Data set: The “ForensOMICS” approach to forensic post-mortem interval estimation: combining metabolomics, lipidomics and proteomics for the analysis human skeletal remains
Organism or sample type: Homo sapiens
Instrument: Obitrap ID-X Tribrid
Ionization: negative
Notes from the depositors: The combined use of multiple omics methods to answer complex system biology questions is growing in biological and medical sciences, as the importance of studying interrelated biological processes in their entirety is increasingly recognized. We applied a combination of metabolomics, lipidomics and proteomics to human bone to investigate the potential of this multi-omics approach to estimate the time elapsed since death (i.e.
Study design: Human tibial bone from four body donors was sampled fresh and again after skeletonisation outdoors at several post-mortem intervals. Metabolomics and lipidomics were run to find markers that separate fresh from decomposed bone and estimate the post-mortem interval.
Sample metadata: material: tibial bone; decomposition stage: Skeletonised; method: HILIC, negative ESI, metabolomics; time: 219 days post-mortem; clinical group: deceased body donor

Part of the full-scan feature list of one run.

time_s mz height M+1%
241 523.377 4.3e4 -
241 691.453 3.2e4 -
241 580.337 3.0e4 -
241 464.833 3.0e4 -
241 655.435 1.5e5 44
242 423.309 8.0e4 24
242 587.429 6.1e4 -
242 679.453 5.9e4 45
242 1109.650 3.9e4 65
243 401.923 3.2e4 -
244 669.504 1.1e5 41
244 437.340 9.3e4 36
244 717.467 4.3e4 60
244 599.409 1.5e5 45
244 729.059 6.1e4 -
244 718.052 5.8e4 -
244 456.345 5.7e4 -
244 662.839 4.3e4 -
244 758.449 4.3e4 -
244 718.916 3.1e4 -
244 457.349 2.8e4 -
245 1087.621 1.2e5 64
245 759.443 1.1e5 41
245 1097.649 9.2e4 80
245 789.502 8.9e4 45
245 971.701 8.7e4 60
245 889.590 8.4e4 48
245 637.477 6.4e4 40
245 623.415 5.8e4 54
245 745.611 5.2e4 -
245 1001.628 3.8e4 -
245 495.302 3.1e4 -
245 474.156 2.9e4 -
245 823.518 2.7e4 -
245 1115.924 1.3e5 80
245 857.502 4.9e4 -
245 561.417 3.2e4 -
245 655.300 2.8e4 -
246 810.532 5.8e4 -
246 1093.657 3.3e4 -
246 588.433 2.9e4 -
246 757.445 1.0e5 -
246 1075.664 7.5e4 -
246 679.524 5.3e4 -
246 549.486 5.3e4 -
246 744.551 5.2e4 -
246 713.422 4.7e4 -
246 859.499 4.7e4 -
247 674.501 4.3e4 59
247 849.464 3.5e4 58
247 775.488 3.2e4 -
247 511.373 3.1e4 -
248 793.566 1.2e5 -
248 1087.893 1.1e5 78
248 1076.667 6.2e4 -
248 1114.640 5.1e4 -
248 457.285 4.9e4 -
248 861.522 4.8e4 -
248 785.460 3.4e4 -
248 510.370 9.5e4 -
248 1141.940 9.5e4 76
248 545.503 4.0e4 -
248 1024.695 3.1e4 -
249 843.548 3.8e4 71
249 506.334 3.6e4 -
249 815.517 3.4e4 -
249 644.454 5.0e4 -
249 1167.956 4.8e4 -
249 794.569 4.7e4 -
249 462.369 3.5e4 -
250 1168.959 6.4e4 -
250 704.537 5.7e4 -
250 866.523 5.1e4 87
250 995.672 4.4e4 70
250 975.680 4.2e4 62
250 1092.656 3.6e4 -
250 531.401 3.0e4 -
251 1038.678 6.7e4 58
251 495.440 4.0e4 -
251 1136.667 2.7e4 -
251 985.642 2.7e4 -
251 1053.635 1.2e5 64
251 612.428 9.2e4 -
251 1063.662 5.9e4 81
251 1080.653 4.6e4 -
251 1089.675 3.9e4 -
251 772.483 3.4e4 -
251 807.581 3.2e4 -
251 531.371 3.2e4 -
251 1178.645 3.1e4 -
252 1103.601 3.8e4 91
252 1163.620 3.3e4 -
252 1038.621 3.1e4 -
253 1025.584 1.1e5 73
253 1039.612 7.9e4 64
253 1169.685 5.4e4 96
253 989.607 5.3e4 70
253 613.431 4.2e4 -
253 654.329 3.5e4 -
253 1081.657 3.4e4 -
